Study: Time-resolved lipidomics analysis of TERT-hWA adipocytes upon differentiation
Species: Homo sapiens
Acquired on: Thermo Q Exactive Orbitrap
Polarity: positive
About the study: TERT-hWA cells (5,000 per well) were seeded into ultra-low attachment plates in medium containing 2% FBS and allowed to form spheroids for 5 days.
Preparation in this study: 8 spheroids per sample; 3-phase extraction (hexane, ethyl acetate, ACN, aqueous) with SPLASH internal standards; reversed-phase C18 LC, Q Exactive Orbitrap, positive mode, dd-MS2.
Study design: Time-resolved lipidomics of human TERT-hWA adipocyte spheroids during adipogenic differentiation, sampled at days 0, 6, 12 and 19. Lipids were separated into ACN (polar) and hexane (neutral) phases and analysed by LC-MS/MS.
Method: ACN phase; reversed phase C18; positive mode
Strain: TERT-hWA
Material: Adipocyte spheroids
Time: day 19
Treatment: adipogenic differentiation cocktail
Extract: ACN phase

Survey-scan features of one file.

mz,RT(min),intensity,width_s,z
399.3475,6.58,2.8e4,35,-
326.2690,6.58,2.8e4,16,-
400.2337,6.58,2.7e4,24,-
273.1390,6.58,2.6e4,19,-
410.8568,6.62,1.6e5,382,-
470.3639,6.62,1.3e5,48,1
425.3058,6.62,1.2e5,45,1
450.3375,6.62,1.1e5,11,-
271.0331,6.62,6.6e4,235,-
348.2386,6.67,3.6e4,251,-
620.7763,6.67,3.5e4,220,-
309.2839,6.67,2.7e4,40,-
672.5273,6.67,2.7e4,27,-
552.4844,6.72,7.5e4,16,-
573.8506,6.76,6.1e4,315,-
694.8332,6.76,5.2e4,307,-
563.8220,6.76,3.3e4,109,-
283.1907,6.76,3.0e4,19,-
316.1758,6.76,2.9e4,40,-
641.8382,6.80,5.2e4,326,-
508.4581,6.85,9.0e4,16,-
480.8414,6.85,8.9e4,366,-
844.7946,6.85,3.6e4,123,-
340.2122,6.85,3.2e4,40,-
453.8620,6.85,2.9e4,48,-
280.2123,6.85,2.9e4,13,-
358.3322,6.85,2.8e4,24,-
688.7639,6.85,2.7e4,51,-
824.5299,6.89,1.8e5,11,1
776.5807,6.89,6.3e4,21,-
290.1602,6.89,3.3e4,53,-
344.2071,6.89,3.2e4,48,-
421.8893,6.89,2.9e4,29,-
471.2880,6.94,1.4e5,40,1
798.5140,6.94,1.2e5,11,-
252.1812,6.94,3.4e4,72,-
606.7881,6.98,3.0e4,117,-
488.3955,7.03,1.6e5,32,1
493.3508,7.03,1.4e5,29,1
326.3422,7.03,1.0e5,48,-
464.4314,7.03,7.6e4,40,-
626.8454,7.03,7.1e4,288,-
509.3256,7.03,5.6e4,27,-
477.3555,7.03,5.3e4,16,-
375.0669,7.03,4.0e4,229,-
750.5659,7.03,3.8e4,11,-
516.4269,7.07,1.8e5,27,1
620.4327,7.07,7.4e4,11,-
334.2227,7.07,6.7e4,1060,-
350.2178,7.07,5.1e4,339,-
330.3007,7.07,3.3e4,120,-
408.2606,7.07,3.2e4,27,-
257.1366,7.07,3.2e4,45,-
366.2641,7.07,3.2e4,19,-
294.1918,7.07,3.1e4,104,-
423.3309,7.07,3.0e4,24,-
369.8882,7.12,7.5e4,339,-
306.1915,7.12,4.1e4,326,-
322.2956,7.12,3.0e4,21,-
478.8445,7.16,1.4e5,363,-
490.3893,7.16,4.2e4,13,-
541.4510,7.16,3.0e4,19,-
272.9450,7.16,3.0e4,67,-
374.2542,7.16,2.9e4,77,-
580.2290,7.20,1.5e5,27,1
804.2648,7.20,1.2e5,11,-
616.8165,7.20,6.6e4,318,-
371.1015,7.20,4.9e4,99,-
759.5025,7.20,3.9e4,29,-
276.1810,7.20,3.3e4,99,-
445.3314,7.20,3.1e4,13,-
326.2541,7.20,2.9e4,40,-
311.1849,7.20,2.6e4,21,-
647.4235,7.25,1.6e5,11,-
710.4918,7.25,1.2e5,11,-
572.8472,7.25,1.0e5,363,-
420.4054,7.25,9.2e4,40,-
295.2269,7.25,3.2e4,61,-
554.7858,7.25,2.9e4,21,-
1159.6862,7.29,1.7e5,13,1
1138.7580,7.29,8.4e4,11,1
280.2122,7.29,2.7e4,32,-
537.1677,7.29,2.4e4,21,-
676.4920,7.34,1.2e5,27,1
620.7766,7.34,3.8e4,37,-
719.8550,7.34,3.5e4,144,-
902.7534,7.34,2.8e4,35,-
548.4683,7.38,1.2e5,45,1
520.4372,7.38,9.5e4,48,-
510.3563,7.38,7.0e4,40,-
448.4004,7.38,5.4e4,40,-
631.4917,7.38,4.0e4,21,-
476.9058,7.38,3.4e4,32,-
352.2485,7.38,3.4e4,118,-
320.2437,7.38,2.7e4,50,-
271.1536,7.38,2.6e4,42,-
305.2527,7.38,2.6e4,21,-
750.7945,7.43,6.3e4,216,-
776.5804,7.43,4.6e4,16,-
469.2952,7.43,3.5e4,29,-
